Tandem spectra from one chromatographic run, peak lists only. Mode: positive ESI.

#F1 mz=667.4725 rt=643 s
175.137 | 1; 313.205 | 1; 371.251 | 2; 380.257 | 1; 389.263 | 2; 409.278 | 1; 409.777 | 1; 438.298 | 2; 438.805 | 1; 447.305 | 2; 448.310 | 1; 467.323 | 2; 487.339 | 1; 496.341 | 1; 505.349 | 2; 525.361 | 2; 561.374 | 1; 563.389 | 2; 564.395 | 1; 621.435 | 2; 648.119 | 1; 667.472 | 100

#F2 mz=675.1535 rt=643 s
115.080 | 42; 117.093 | 50; 351.233 | 71; 373.249 | 49; 375.247 | 82; 380.258 | 60; 389.265 | 54; 402.270 | 66; 409.276 | 65; 409.777 | 88; 431.289 | 56; 431.793 | 51; 433.289 | 73; 438.299 | 78; 447.305 | 87; 460.310 | 100; 467.322 | 47; 489.331 | 59; 491.331 | 52; 496.344 | 81; 505.347 | 56; 525.358 | 64

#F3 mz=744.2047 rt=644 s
186.129 | 45; 409.277 | 62; 410.272 | 49; 438.298 | 78; 447.305 | 62; 467.317 | 88; 468.810 | 70; 497.837 | 61; 526.362 | 55; 555.384 | 51; 555.876 | 44; 563.388 | 68; 667.803 | 69; 681.458 | 57; 696.826 | 55; 697.156 | 100; 697.492 | 88; 739.497 | 63; 740.508 | 69; 740.844 | 67; 741.000 | 52; 741.182 | 62

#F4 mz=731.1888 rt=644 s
117.093 | 1; 351.236 | 1; 359.234 | 1; 380.260 | 1; 388.260 | 2; 389.265 | 1; 417.278 | 2; 438.304 | 1; 446.298 | 2; 447.310 | 1; 475.824 | 1; 505.354 | 1; 521.344 | 1; 621.445 | 1; 667.492 | 1; 679.483 | 1; 682.151 | 2; 682.487 | 3; 682.820 | 2; 683.154 | 1; 683.498 | 1; 731.189 | 100

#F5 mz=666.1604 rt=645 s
175.140 | 36; 313.209 | 43; 331.222 | 49; 351.237 | 39; 351.738 | 45; 371.253 | 33; 380.256 | 38; 389.266 | 85; 409.284 | 67; 429.295 | 45; 438.305 | 69; 438.804 | 51; 447.308 | 99; 467.327 | 62; 467.827 | 48; 496.349 | 39; 496.849 | 34; 505.352 | 100; 525.370 | 68; 554.395 | 40; 563.393 | 66; 621.441 | 86

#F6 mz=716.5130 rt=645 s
172.120 | 1; 175.137 | 2; 186.126 | 2; 215.155 | 1; 361.236 | 2; 389.266 | 2; 395.266 | 2; 409.279 | 2; 424.289 | 3; 447.314 | 2; 467.328 | 1; 506.361 | 2; 563.391 | 1; 621.447 | 1; 667.480 | 6; 667.814 | 6; 668.145 | 8; 668.479 | 5; 668.815 | 2; 696.828 | 2; 697.508 | 2; 716.513 | 100

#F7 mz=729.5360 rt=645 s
117.094 | 26; 133.093 | 19; 380.262 | 24; 389.270 | 18; 402.274 | 19; 438.302 | 25; 446.303 | 30; 447.305 | 30; 453.305 | 24; 467.326 | 20; 475.323 | 25; 504.343 | 22; 505.349 | 19; 525.377 | 18; 562.390 | 19; 563.396 | 20; 667.477 | 19; 679.487 | 21; 682.156 | 100; 682.489 | 88; 682.823 | 84; 683.154 | 39

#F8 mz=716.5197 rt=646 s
351.239 | 1; 357.244 | 1; 366.245 | 1; 380.263 | 1; 389.270 | 2; 395.270 | 1; 419.281 | 2; 424.788 | 2; 438.305 | 2; 447.316 | 2; 453.312 | 1; 467.328 | 2; 482.332 | 1; 627.951 | 1; 651.459 | 1; 667.490 | 5; 667.820 | 6; 668.150 | 6; 668.485 | 6; 668.823 | 1; 709.506 | 1; 716.520 | 100

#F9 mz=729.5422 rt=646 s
347.217 | 34; 359.238 | 39; 388.262 | 31; 409.284 | 27; 417.283 | 37; 446.308 | 47; 447.310 | 42; 453.310 | 30; 467.329 | 25; 475.327 | 55; 496.353 | 28; 504.348 | 58; 504.848 | 27; 562.396 | 26; 563.404 | 36; 637.439 | 30; 682.158 | 98; 682.493 | 100; 682.827 | 71; 683.167 | 29; 695.485 | 30; 726.534 | 42

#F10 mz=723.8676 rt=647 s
313.210 | 28; 359.236 | 19; 388.259 | 33; 389.271 | 19; 395.268 | 20; 405.262 | 19; 409.289 | 22; 417.282 | 19; 438.309 | 22; 438.808 | 20; 453.317 | 17; 482.334 | 20; 489.346 | 17; 504.344 | 19; 505.354 | 29; 562.395 | 17; 667.483 | 74; 667.816 | 100; 668.153 | 74; 668.485 | 31; 668.822 | 32; 682.158 | 35

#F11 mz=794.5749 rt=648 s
359.238 | 4; 475.325 | 3; 482.345 | 3; 541.368 | 3; 666.455 | 3; 667.477 | 6; 667.836 | 5; 668.482 | 3; 682.174 | 3; 682.504 | 5; 682.833 | 3; 702.168 | 4; 716.528 | 3; 716.861 | 4; 717.194 | 3; 731.200 | 5; 745.537 | 5; 745.877 | 7; 746.218 | 5; 746.546 | 7; 746.882 | 5; 794.576 | 100

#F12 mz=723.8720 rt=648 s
117.099 | 28; 175.144 | 22; 330.219 | 18; 359.238 | 18; 373.260 | 21; 389.273 | 22; 409.289 | 23; 417.286 | 24; 417.786 | 18; 446.308 | 27; 447.314 | 26; 467.335 | 18; 475.328 | 20; 475.831 | 18; 482.339 | 29; 521.365 | 20; 667.491 | 100; 667.819 | 100; 668.155 | 40; 668.490 | 34; 682.159 | 30; 701.512 | 21

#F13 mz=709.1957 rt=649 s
117.097 | 29; 172.118 | 24; 361.241 | 21; 371.262 | 21; 380.265 | 24; 395.271 | 42; 409.291 | 24; 419.283 | 26; 424.299 | 24; 431.302 | 20; 447.314 | 30; 453.316 | 24; 453.814 | 22; 467.331 | 28; 482.346 | 23; 482.843 | 27; 491.337 | 20; 496.359 | 31; 511.362 | 34; 667.489 | 100; 667.825 | 91; 668.153 | 27

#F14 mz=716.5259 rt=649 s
117.098 | 1; 172.117 | 1; 233.186 | 1; 380.266 | 1; 419.284 | 1; 424.292 | 1; 447.321 | 1; 453.320 | 1; 453.824 | 1; 467.334 | 1; 477.328 | 1; 482.339 | 1; 505.361 | 1; 511.863 | 1; 667.492 | 2; 667.822 | 2; 668.163 | 2; 668.491 | 2; 668.832 | 1; 669.151 | 1; 679.502 | 1; 716.526 | 100

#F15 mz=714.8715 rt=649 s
117.097 | 17; 157.133 | 15; 375.255 | 14; 380.265 | 14; 389.274 | 13; 395.269 | 16; 409.289 | 13; 419.282 | 23; 424.295 | 36; 438.314 | 21; 447.318 | 16; 467.335 | 17; 482.339 | 17; 496.356 | 19; 511.361 | 17; 621.450 | 14; 667.489 | 74; 667.824 | 100; 668.156 | 68; 668.491 | 25; 679.494 | 13; 711.851 | 16

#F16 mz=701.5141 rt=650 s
175.145 | 3; 389.274 | 4; 390.268 | 2; 409.287 | 4; 431.300 | 5; 433.298 | 3; 438.309 | 3; 447.311 | 3; 468.328 | 2; 491.351 | 2; 505.363 | 2; 518.365 | 3; 518.861 | 2; 555.379 | 2; 621.454 | 2; 679.502 | 3; 682.171 | 5; 682.229 | 2; 682.493 | 5; 682.839 | 2; 697.834 | 3; 701.515 | 100

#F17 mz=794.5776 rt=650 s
157.130 | 3; 186.135 | 2; 300.205 | 2; 367.234 | 3; 396.262 | 3; 438.309 | 3; 447.310 | 2; 467.334 | 2; 491.355 | 3; 496.861 | 2; 512.357 | 2; 525.881 | 3; 599.426 | 2; 667.493 | 3; 667.819 | 2; 701.847 | 3; 716.182 | 3; 716.195 | 3; 730.852 | 4; 731.197 | 2; 745.874 | 3; 794.577 | 100

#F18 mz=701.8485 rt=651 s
208.145 | 2; 351.252 | 1; 380.263 | 2; 409.290 | 3; 419.287 | 2; 431.298 | 2; 438.311 | 2; 447.315 | 2; 460.328 | 2; 489.344 | 1; 491.341 | 2; 505.365 | 2; 548.397 | 1; 563.411 | 1; 576.411 | 2; 621.448 | 1; 679.496 | 2; 682.168 | 2; 682.492 | 2; 682.841 | 1; 700.173 | 2; 701.848 | 100

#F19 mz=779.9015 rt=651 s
115.078 | 2; 388.268 | 2; 389.273 | 2; 390.266 | 2; 410.289 | 2; 490.335 | 2; 491.336 | 2; 519.356 | 2; 526.383 | 2; 665.474 | 2; 667.485 | 3; 667.822 | 3; 668.483 | 2; 701.517 | 2; 716.177 | 4; 716.524 | 4; 730.866 | 3; 731.207 | 5; 731.537 | 4; 731.857 | 4; 777.862 | 2; 779.902 | 100

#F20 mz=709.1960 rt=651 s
117.100 | 28; 328.215 | 26; 380.265 | 51; 389.270 | 27; 395.269 | 56; 409.785 | 30; 419.280 | 26; 424.295 | 49; 424.795 | 32; 438.310 | 55; 447.316 | 33; 453.316 | 29; 453.816 | 32; 467.835 | 27; 482.337 | 52; 482.843 | 34; 511.362 | 40; 667.487 | 100; 667.821 | 80; 668.156 | 34; 686.833 | 44; 707.507 | 53

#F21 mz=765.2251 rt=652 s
117.095 | 2; 175.147 | 2; 347.222 | 2; 396.276 | 2; 410.281 | 2; 447.316 | 2; 475.324 | 2; 482.332 | 2; 565.384 | 2; 584.415 | 2; 667.490 | 2; 667.832 | 3; 668.146 | 2; 701.503 | 3; 716.185 | 7; 716.524 | 10; 716.859 | 8; 717.192 | 6; 717.528 | 3; 740.860 | 2; 745.545 | 2; 765.227 | 100

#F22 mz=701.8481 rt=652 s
117.097 | 1; 344.231 | 1; 373.252 | 1; 380.269 | 1; 389.271 | 1; 402.280 | 1; 431.300 | 2; 433.299 | 1; 438.306 | 1; 447.316 | 2; 460.321 | 1; 460.828 | 1; 489.349 | 1; 489.847 | 1; 491.346 | 1; 496.355 | 1; 505.359 | 1; 506.371 | 1; 518.373 | 1; 679.490 | 1; 680.493 | 1; 701.849 | 100

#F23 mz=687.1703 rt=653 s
117.096 | 3; 313.217 | 3; 322.222 | 4; 380.768 | 3; 389.274 | 2; 409.284 | 5; 438.307 | 3; 467.836 | 3; 496.347 | 2; 506.362 | 2; 525.368 | 2; 554.411 | 2; 563.405 | 3; 621.451 | 5; 667.493 | 14; 667.824 | 8; 668.153 | 6; 668.494 | 2; 671.500 | 2; 679.497 | 3; 685.486 | 3; 687.171 | 100

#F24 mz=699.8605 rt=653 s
389.268 | 50; 402.279 | 82; 402.776 | 51; 431.808 | 54; 433.299 | 57; 438.311 | 79; 447.314 | 97; 460.326 | 67; 467.330 | 71; 489.352 | 61; 491.345 | 55; 496.352 | 72; 505.361 | 50; 525.384 | 49; 554.391 | 56; 665.479 | 46; 696.494 | 89; 696.739 | 89; 696.830 | 62; 696.992 | 100; 697.180 | 49; 697.241 | 51

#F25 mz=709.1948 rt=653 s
117.099 | 34; 373.248 | 36; 380.263 | 45; 402.275 | 44; 409.789 | 34; 419.280 | 47; 424.295 | 39; 425.288 | 34; 438.312 | 58; 447.316 | 36; 453.319 | 40; 482.342 | 67; 489.351 | 33; 540.383 | 37; 569.909 | 35; 667.487 | 86; 667.824 | 73; 668.158 | 34; 686.836 | 92; 687.168 | 100; 687.504 | 53; 707.509 | 67

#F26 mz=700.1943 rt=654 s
375.253 | 71; 389.271 | 67; 402.279 | 98; 431.302 | 63; 433.298 | 70; 438.310 | 86; 447.318 | 100; 460.324 | 64; 460.825 | 54; 467.334 | 91; 489.343 | 74; 491.344 | 56; 496.358 | 56; 549.392 | 63; 563.409 | 61; 607.444 | 64; 621.451 | 60; 665.477 | 56; 679.496 | 59; 696.744 | 71; 696.998 | 57; 697.505 | 61

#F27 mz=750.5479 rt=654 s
157.111 | 3; 347.220 | 3; 366.242 | 3; 371.255 | 3; 380.261 | 3; 405.267 | 3; 417.283 | 2; 446.309 | 3; 453.314 | 4; 475.825 | 3; 504.350 | 3; 505.357 | 2; 686.838 | 2; 701.512 | 11; 701.848 | 12; 702.179 | 15; 702.511 | 12; 702.849 | 4; 730.866 | 3; 731.529 | 2; 748.197 | 3; 750.548 | 100

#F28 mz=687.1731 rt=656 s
186.134 | 1; 313.215 | 1; 351.242 | 1; 371.255 | 1; 389.273 | 1; 409.288 | 2; 409.790 | 1; 438.313 | 2; 438.813 | 1; 447.316 | 2; 467.332 | 1; 496.355 | 1; 505.357 | 2; 554.396 | 1; 563.403 | 1; 621.449 | 1; 667.491 | 1; 667.827 | 1; 679.491 | 3; 685.484 | 3; 687.173 | 100

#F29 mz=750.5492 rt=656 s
233.188 | 1; 347.223 | 1; 364.253 | 2; 388.261 | 2; 389.273 | 1; 417.791 | 1; 431.300 | 2; 446.306 | 2; 467.330 | 2; 482.331 | 1; 562.399 | 2; 620.944 | 1; 621.450 | 1; 679.492 | 2; 687.177 | 1; 701.513 | 4; 701.847 | 10; 702.181 | 9; 702.517 | 4; 702.845 | 5; 730.855 | 2; 750.549 | 100

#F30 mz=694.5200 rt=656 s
117.098 | 56; 175.141 | 39; 344.236 | 53; 375.255 | 40; 380.261 | 63; 402.282 | 66; 409.288 | 55; 431.305 | 85; 431.805 | 53; 438.308 | 100; 447.319 | 48; 460.325 | 95; 460.831 | 56; 467.334 | 64; 467.836 | 50; 480.331 | 43; 489.345 | 58; 491.344 | 50; 496.354 | 54; 505.353 | 47; 518.376 | 78; 525.381 | 43

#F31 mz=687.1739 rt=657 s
117.097 | 2; 175.144 | 1; 380.264 | 2; 389.274 | 1; 400.282 | 1; 409.290 | 2; 409.793 | 1; 429.305 | 1; 438.312 | 1; 438.814 | 1; 447.318 | 2; 467.332 | 2; 496.357 | 1; 505.359 | 2; 525.376 | 1; 554.904 | 1; 563.408 | 1; 621.458 | 1; 679.500 | 2; 680.504 | 1; 685.485 | 3; 687.174 | 100

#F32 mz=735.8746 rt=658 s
288.205 | 3; 380.268 | 3; 395.270 | 2; 438.307 | 2; 447.313 | 5; 453.325 | 2; 540.387 | 2; 563.404 | 2; 686.841 | 14; 687.171 | 18; 687.505 | 17; 687.846 | 8; 688.173 | 4; 688.506 | 3; 697.269 | 2; 709.495 | 2; 716.201 | 6; 716.515 | 5; 717.195 | 2; 732.215 | 2; 733.525 | 2; 735.872 | 100

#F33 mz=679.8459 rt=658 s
117.096 | 57; 157.135 | 40; 186.134 | 62; 313.218 | 56; 342.239 | 47; 351.247 | 37; 380.267 | 86; 380.770 | 37; 389.272 | 51; 409.290 | 72; 409.792 | 43; 438.311 | 99; 447.320 | 79; 467.334 | 100; 468.339 | 41; 495.351 | 37; 496.353 | 74; 496.855 | 49; 505.362 | 55; 525.379 | 74; 525.885 | 39; 554.401 | 65

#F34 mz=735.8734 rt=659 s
117.099 | 2; 389.267 | 4; 424.298 | 4; 453.318 | 3; 453.815 | 2; 477.334 | 2; 505.359 | 2; 511.354 | 2; 525.373 | 2; 563.403 | 2; 679.497 | 2; 686.840 | 8; 687.175 | 12; 687.506 | 17; 687.845 | 6; 688.173 | 6; 688.523 | 2; 696.475 | 2; 716.184 | 2; 716.529 | 2; 733.277 | 2; 735.873 | 100

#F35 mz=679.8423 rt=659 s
117.098 | 39; 186.135 | 45; 313.212 | 39; 351.245 | 33; 371.259 | 34; 380.267 | 50; 389.270 | 60; 409.289 | 100; 409.787 | 35; 429.306 | 38; 438.311 | 62; 447.315 | 63; 466.323 | 32; 467.334 | 88; 467.834 | 37; 468.336 | 34; 496.352 | 66; 496.855 | 37; 505.362 | 33; 525.378 | 42; 563.412 | 34; 583.419 | 41

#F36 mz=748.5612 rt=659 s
99.086 | 12; 359.237 | 13; 409.287 | 17; 417.289 | 17; 424.291 | 12; 446.308 | 17; 447.317 | 16; 475.329 | 14; 489.347 | 14; 496.359 | 17; 504.355 | 20; 505.365 | 16; 533.386 | 12; 562.401 | 15; 621.445 | 14; 687.163 | 14; 701.510 | 70; 701.847 | 100; 702.187 | 38; 702.506 | 33; 745.539 | 13; 745.878 | 16

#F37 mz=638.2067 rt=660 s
90.981 | 12; 99.082 | 12; 151.088 | 11; 158.972 | 11; 163.005 | 11; 163.025 | 12; 208.151 | 16; 227.100 | 12; 402.804 | 11; 411.273 | 12; 422.288 | 11; 435.148 | 11; 438.253 | 11; 440.291 | 13; 460.318 | 11; 475.330 | 11; 519.364 | 11; 526.346 | 13; 571.944 | 14; 605.185 | 11; 634.956 | 11; 638.208 | 100

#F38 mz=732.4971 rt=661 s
117.096 | 7; 389.267 | 7; 395.266 | 7; 409.286 | 7; 438.308 | 7; 447.316 | 6; 453.315 | 9; 467.325 | 5; 482.332 | 9; 496.346 | 5; 496.853 | 6; 525.376 | 8; 540.378 | 6; 547.389 | 5; 598.424 | 5; 621.453 | 5; 686.835 | 76; 687.169 | 100; 687.507 | 57; 687.837 | 31; 688.173 | 10; 730.860 | 10

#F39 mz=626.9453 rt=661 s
228.164 | 20; 351.250 | 18; 380.261 | 54; 393.230 | 23; 409.791 | 18; 410.278 | 17; 438.816 | 19; 447.319 | 19; 453.843 | 17; 460.320 | 22; 467.323 | 18; 467.837 | 18; 512.836 | 17; 525.378 | 26; 535.391 | 17; 536.049 | 21; 551.369 | 17; 612.483 | 17; 623.702 | 19; 624.411 | 42; 625.138 | 18; 626.949 | 100

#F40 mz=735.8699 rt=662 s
117.097 | 1; 157.130 | 1; 337.226 | 1; 361.237 | 1; 380.261 | 1; 389.274 | 1; 395.270 | 1; 424.795 | 1; 447.317 | 1; 453.313 | 2; 467.328 | 1; 511.361 | 2; 525.375 | 1; 563.404 | 1; 569.905 | 1; 621.444 | 1; 686.834 | 5; 687.168 | 8; 687.503 | 5; 687.836 | 1; 688.511 | 1; 735.870 | 100

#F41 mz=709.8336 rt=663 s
233.188 | 3; 373.243 | 3; 667.468 | 4; 686.760 | 4; 686.835 | 71; 687.168 | 100; 687.361 | 4; 687.502 | 69; 687.839 | 31; 688.087 | 4; 688.167 | 11; 688.504 | 4; 696.745 | 3; 706.182 | 7; 706.341 | 3; 706.518 | 7; 706.844 | 8; 707.181 | 5; 707.510 | 5; 708.000 | 10; 708.253 | 4

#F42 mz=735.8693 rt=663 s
117.098 | 1; 342.246 | 1; 380.264 | 1; 395.273 | 1; 424.791 | 2; 438.310 | 1; 447.313 | 2; 453.320 | 2; 467.333 | 2; 477.327 | 1; 482.333 | 2; 482.836 | 1; 511.857 | 1; 540.380 | 1; 679.496 | 1; 686.838 | 2; 687.166 | 7; 687.502 | 5; 687.837 | 3; 688.174 | 1; 733.287 | 1; 735.869 | 100

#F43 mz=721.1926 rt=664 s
131.085 | 2; 175.147 | 2; 371.253 | 2; 380.253 | 2; 389.267 | 3; 440.115 | 2; 460.326 | 2; 467.323 | 2; 467.840 | 2; 489.345 | 2; 496.353 | 2; 505.359 | 2; 518.873 | 2; 525.876 | 2; 547.380 | 4; 554.391 | 3; 563.407 | 2; 701.509 | 10; 701.843 | 5; 702.182 | 4; 721.192 | 100

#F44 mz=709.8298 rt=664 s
380.260 | 3; 409.778 | 3; 433.306 | 3; 467.839 | 3; 496.351 | 4; 674.731 | 4; 686.833 | 86; 687.168 | 100; 687.268 | 3; 687.503 | 40; 687.838 | 14; 688.168 | 6; 705.857 | 4; 706.183 | 17; 706.513 | 13; 706.850 | 11; 707.185 | 8; 707.306 | 3; 707.519 | 4; 707.747 | 8; 707.997 | 6; 708.261 | 3

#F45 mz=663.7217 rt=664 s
115.080 | 9; 186.132 | 8; 197.130 | 13; 210.064 | 8; 249.181 | 8; 255.068 | 9; 300.200 | 8; 363.204 | 10; 417.291 | 8; 424.297 | 10; 438.310 | 11; 445.301 | 8; 446.314 | 10; 485.017 | 9; 534.364 | 9; 541.383 | 13; 554.406 | 8; 593.419 | 11; 648.999 | 8; 659.357 | 11; 660.705 | 16; 663.719 | 100

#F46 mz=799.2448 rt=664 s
133.093 | 4; 186.135 | 4; 357.244 | 5; 409.283 | 4; 410.277 | 6; 490.344 | 4; 686.831 | 12; 687.162 | 16; 687.498 | 4; 687.824 | 4; 699.991 | 3; 721.530 | 4; 735.527 | 4; 735.870 | 4; 736.205 | 7; 750.219 | 10; 750.545 | 10; 750.876 | 11; 751.215 | 10; 751.544 | 4; 786.246 | 4; 799.246 | 100

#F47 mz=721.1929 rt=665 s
117.097 | 1; 322.222 | 1; 351.245 | 2; 389.273 | 1; 409.283 | 2; 431.294 | 2; 433.302 | 2; 434.305 | 1; 438.304 | 2; 438.819 | 1; 467.833 | 2; 489.346 | 2; 496.354 | 1; 505.359 | 1; 518.371 | 2; 547.377 | 1; 701.513 | 2; 701.840 | 2; 702.181 | 2; 718.756 | 2; 719.014 | 1; 721.193 | 100

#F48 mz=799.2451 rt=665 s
351.741 | 4; 460.307 | 3; 482.333 | 3; 555.403 | 3; 583.435 | 3; 663.980 | 3; 686.835 | 7; 687.166 | 8; 687.825 | 3; 700.496 | 4; 706.520 | 5; 720.852 | 3; 721.197 | 3; 735.523 | 5; 735.864 | 4; 736.535 | 3; 750.228 | 5; 750.544 | 5; 750.875 | 7; 751.203 | 3; 751.544 | 4; 799.245 | 100

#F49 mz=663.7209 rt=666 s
89.070 | 8; 158.969 | 10; 184.117 | 8; 191.115 | 9; 292.198 | 8; 375.715 | 8; 381.257 | 10; 382.251 | 9; 417.287 | 13; 432.276 | 10; 441.284 | 7; 482.338 | 9; 489.450 | 8; 518.356 | 8; 526.352 | 9; 531.881 | 8; 568.362 | 8; 599.635 | 8; 611.926 | 8; 630.955 | 8; 660.464 | 8; 663.722 | 100

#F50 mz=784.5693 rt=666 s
295.213 | 4; 460.821 | 4; 467.344 | 3; 468.325 | 4; 482.343 | 3; 482.832 | 3; 495.345 | 4; 504.862 | 4; 505.349 | 3; 526.385 | 4; 686.830 | 3; 687.496 | 5; 705.522 | 4; 706.312 | 4; 721.194 | 4; 735.532 | 16; 735.871 | 24; 736.205 | 24; 736.537 | 13; 736.875 | 6; 737.203 | 4; 784.570 | 100

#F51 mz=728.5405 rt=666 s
197.125 | 22; 313.209 | 21; 380.261 | 52; 395.270 | 39; 409.296 | 22; 419.281 | 34; 438.304 | 39; 460.821 | 22; 482.335 | 28; 482.829 | 24; 489.340 | 38; 496.352 | 30; 540.379 | 24; 627.440 | 24; 686.834 | 100; 687.171 | 74; 687.497 | 34; 687.829 | 28; 702.200 | 20; 706.191 | 32; 706.518 | 20; 706.845 | 39

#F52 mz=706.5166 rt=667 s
99.084 | 3; 108.090 | 2; 115.082 | 3; 186.132 | 3; 380.263 | 3; 409.288 | 4; 447.315 | 3; 467.828 | 3; 563.397 | 3; 612.433 | 4; 674.711 | 3; 674.970 | 3; 679.493 | 4; 680.484 | 3; 686.831 | 37; 687.168 | 34; 687.500 | 15; 687.830 | 6; 688.174 | 4; 702.858 | 3; 703.172 | 2; 706.517 | 100

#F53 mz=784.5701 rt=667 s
313.203 | 2; 410.273 | 3; 424.304 | 3; 431.291 | 3; 438.305 | 3; 446.300 | 3; 468.827 | 3; 469.329 | 2; 475.323 | 2; 497.340 | 3; 547.390 | 3; 554.386 | 3; 681.466 | 3; 686.838 | 5; 721.193 | 3; 735.534 | 11; 735.868 | 12; 736.199 | 11; 736.531 | 5; 736.874 | 6; 737.210 | 3; 784.569 | 100

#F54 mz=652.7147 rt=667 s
101.076 | 6; 243.137 | 7; 305.172 | 8; 344.745 | 7; 352.735 | 6; 374.248 | 7; 420.952 | 7; 463.329 | 6; 482.340 | 9; 515.092 | 12; 519.117 | 7; 526.371 | 7; 555.376 | 6; 556.416 | 6; 565.376 | 6; 592.302 | 6; 598.426 | 9; 599.927 | 9; 622.034 | 7; 638.453 | 9; 649.462 | 13; 652.717 | 100

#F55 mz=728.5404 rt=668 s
201.143 | 25; 380.761 | 32; 389.275 | 39; 409.302 | 33; 438.306 | 36; 447.312 | 26; 453.321 | 29; 453.815 | 40; 482.338 | 26; 540.390 | 34; 621.466 | 28; 679.503 | 28; 686.832 | 53; 687.162 | 100; 687.504 | 42; 706.179 | 92; 706.516 | 72; 706.853 | 55; 707.177 | 38; 707.522 | 31; 711.251 | 30; 726.515 | 33

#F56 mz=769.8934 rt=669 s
103.083 | 3; 175.148 | 2; 409.289 | 2; 417.286 | 2; 431.798 | 3; 446.304 | 3; 446.807 | 2; 475.329 | 2; 686.832 | 2; 687.185 | 2; 720.858 | 6; 721.190 | 17; 721.525 | 15; 721.866 | 5; 722.154 | 2; 722.199 | 5; 750.209 | 2; 750.546 | 3; 750.564 | 3; 753.545 | 2; 765.430 | 2; 769.898 | 100

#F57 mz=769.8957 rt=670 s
117.095 | 2; 359.237 | 2; 380.263 | 2; 389.286 | 2; 395.788 | 2; 496.346 | 2; 505.367 | 2; 511.880 | 3; 562.898 | 2; 563.411 | 3; 649.467 | 2; 700.008 | 2; 706.184 | 2; 706.529 | 2; 707.181 | 2; 720.859 | 14; 721.193 | 15; 721.528 | 17; 721.864 | 10; 722.198 | 5; 750.574 | 3; 769.897 | 100

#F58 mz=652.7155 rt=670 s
315.204 | 6; 315.704 | 5; 316.697 | 5; 378.252 | 6; 392.937 | 5; 419.276 | 5; 431.294 | 5; 436.297 | 5; 438.896 | 5; 459.315 | 5; 488.340 | 6; 489.848 | 8; 495.846 | 5; 496.357 | 8; 533.360 | 5; 554.932 | 5; 556.381 | 9; 583.920 | 7; 625.401 | 6; 642.027 | 5; 649.483 | 5; 652.714 | 100

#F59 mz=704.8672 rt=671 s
117.096 | 35; 157.130 | 32; 175.144 | 51; 186.134 | 63; 313.216 | 29; 380.265 | 54; 389.274 | 65; 409.287 | 60; 409.786 | 51; 438.312 | 94; 447.319 | 69; 467.330 | 100; 467.834 | 59; 496.354 | 59; 505.360 | 28; 525.377 | 40; 563.400 | 38; 621.453 | 51; 679.496 | 69; 701.516 | 35; 702.185 | 30; 702.857 | 40

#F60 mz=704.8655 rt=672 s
117.097 | 55; 157.109 | 36; 351.239 | 36; 380.265 | 94; 380.768 | 42; 389.270 | 72; 409.287 | 70; 429.305 | 39; 438.309 | 100; 447.315 | 85; 467.329 | 99; 496.352 | 54; 496.854 | 41; 505.357 | 83; 525.375 | 45; 525.875 | 37; 554.395 | 46; 554.901 | 46; 563.408 | 68; 621.449 | 48; 679.494 | 70; 701.846 | 37

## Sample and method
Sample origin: Mus musculus
MS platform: maXis
Material: feces
Treatment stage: Post-treatment
Method: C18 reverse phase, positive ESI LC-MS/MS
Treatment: 6SL in drinking water
Time: day after treatment: d11
Tags: Metabolomics
